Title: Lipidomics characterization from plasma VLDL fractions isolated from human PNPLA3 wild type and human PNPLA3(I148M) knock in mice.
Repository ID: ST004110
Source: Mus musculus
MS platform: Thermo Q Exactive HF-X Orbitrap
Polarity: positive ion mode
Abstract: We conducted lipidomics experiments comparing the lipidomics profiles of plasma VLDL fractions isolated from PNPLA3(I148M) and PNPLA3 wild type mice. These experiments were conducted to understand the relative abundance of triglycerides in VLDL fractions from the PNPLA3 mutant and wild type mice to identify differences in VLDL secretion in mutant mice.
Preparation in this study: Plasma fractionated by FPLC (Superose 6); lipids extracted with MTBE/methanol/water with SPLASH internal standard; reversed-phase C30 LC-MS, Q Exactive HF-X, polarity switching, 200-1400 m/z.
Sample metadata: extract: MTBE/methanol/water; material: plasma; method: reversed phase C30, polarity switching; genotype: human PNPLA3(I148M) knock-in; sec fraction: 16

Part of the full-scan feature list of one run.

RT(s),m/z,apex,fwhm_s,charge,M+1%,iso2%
61,316.7761,9.6e4,4,-,-,-
62,203.0080,1.3e5,7,-,-,-
63,201.0734,2.8e5,11,-,-,-
63,215.0890,2.3e5,7,-,-,-
63,215.0792,1.5e5,15,-,-,-
63,240.1523,1.3e5,19,-,-,-
63,217.0856,9.8e4,5,-,-,-
63,303.1412,9.4e4,8,-,-,-
64,231.1199,4.1e5,12,-,-,-
64,275.1463,3.5e5,11,-,-,-
64,201.1097,3.4e5,8,-,-,-
64,296.1703,2.9e5,11,-,-,-
64,245.1356,2.2e5,13,-,-,-
64,240.1805,2.1e5,19,-,-,-
64,259.1152,1.9e5,11,-,-,-
64,254.1603,1.5e5,12,-,-,-
64,201.0926,1.4e5,9,-,-,-
64,289.1621,1.2e5,19,-,-,-
64,251.1115,1.2e5,17,-,-,-
64,210.1105,1.0e5,6,-,-,-
64,270.1911,9.7e4,11,-,-,-
65,213.1096,4.6e5,13,-,-,-
65,257.0994,2.3e5,8,-,-,-
65,229.1047,1.9e5,15,-,-,-
65,200.0894,1.3e5,10,-,-,-
65,290.2112,1.3e5,14,-,-,-
65,268.1097,1.1e5,11,-,-,-
65,273.1313,9.9e4,13,-,-,-
65,253.1276,9.9e4,17,-,-,-
65,255.1063,3.9e5,13,-,-,-
65,209.1007,3.4e5,12,-,-,-
65,325.2487,3.0e5,10,-,-,-
65,347.2304,2.4e5,9,-,-,-
65,284.1487,2.3e5,9,-,-,-
65,271.1151,1.9e5,11,-,-,-
65,244.1543,1.0e5,16,-,-,-
66,259.1515,1.9e5,11,-,-,-
66,255.1202,1.7e5,10,-,-,-
66,323.1463,1.2e5,13,-,-,-
66,308.1942,9.4e4,7,-,-,-
